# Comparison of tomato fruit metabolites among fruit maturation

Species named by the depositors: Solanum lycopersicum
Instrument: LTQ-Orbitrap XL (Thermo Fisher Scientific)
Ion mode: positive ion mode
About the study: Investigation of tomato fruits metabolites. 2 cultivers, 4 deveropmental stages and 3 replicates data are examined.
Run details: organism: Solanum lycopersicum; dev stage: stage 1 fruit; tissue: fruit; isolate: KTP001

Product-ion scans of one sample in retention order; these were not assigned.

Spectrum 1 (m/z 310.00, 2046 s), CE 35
m/z  height [%]
113.89  2
201.94  3
203.79  6
208.02  2
209.01  2
243.93  12
245.83  25
246.93  3
267.84  27
268.85  2
281.90  68
282.79  2
292.02  6
309.91  100

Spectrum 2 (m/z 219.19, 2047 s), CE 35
m/z  height [%]
191.01  2
201.07  1
219.07  100

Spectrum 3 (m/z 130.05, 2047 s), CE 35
m/z  height [%]
73.92  1
83.80  21
101.95  1
109.88  1
111.85  1
113.00  1
129.81  100

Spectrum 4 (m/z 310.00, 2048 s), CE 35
m/z  height [%]
113.92  1
201.79  4
204.00  5
208.02  3
208.94  2
243.94  12
245.24  3
245.94  22
247.09  5
267.82  27
268.84  2
281.89  71
291.96  7
309.95  100

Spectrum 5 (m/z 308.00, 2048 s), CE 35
m/z  height [%]
174.91  2
201.80  9
207.99  3
208.97  3
237.85  1
243.91  32
245.00  8
248.00  1
265.86  31
279.93  63
280.98  2
290.03  6
291.07  3
307.88  100

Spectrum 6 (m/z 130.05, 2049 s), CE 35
m/z  height [%]
83.82  20
101.88  1
111.96  1
129.83  100

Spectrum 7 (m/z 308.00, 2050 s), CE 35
m/z  height [%]
174.87  3
179.96  1
201.84  9
207.95  3
208.91  3
215.86  2
243.96  33
245.04  5
265.81  27
279.89  66
280.97  3
290.07  8
291.01  1
307.89  100

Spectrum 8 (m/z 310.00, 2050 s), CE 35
m/z  height [%]
113.88  2
201.83  2
203.92  7
207.94  2
209.06  2
243.94  14
245.90  24
247.04  2
265.02  2
267.79  32
268.89  4
281.85  79
292.02  8
309.91  100

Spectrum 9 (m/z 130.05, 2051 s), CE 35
m/z  height [%]
83.78  20
101.93  1
129.85  100

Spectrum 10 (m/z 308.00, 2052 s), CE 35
m/z  height [%]
174.85  1
179.98  1
201.88  10
207.92  3
209.03  3
222.98  1
243.85  39
244.94  6
265.89  33
279.89  66
280.93  2
290.07  8
290.89  2
307.83  100

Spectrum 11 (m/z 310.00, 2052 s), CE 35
m/z  height [%]
113.88  1
201.91  4
203.94  7
207.94  2
208.99  2
244.00  14
245.26  6
245.89  26
247.02  4
267.85  29
281.86  74
292.00  6
293.06  2
309.91  100

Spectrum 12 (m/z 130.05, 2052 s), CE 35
m/z  height [%]
83.82  21
101.92  1
111.88  1
129.86  100
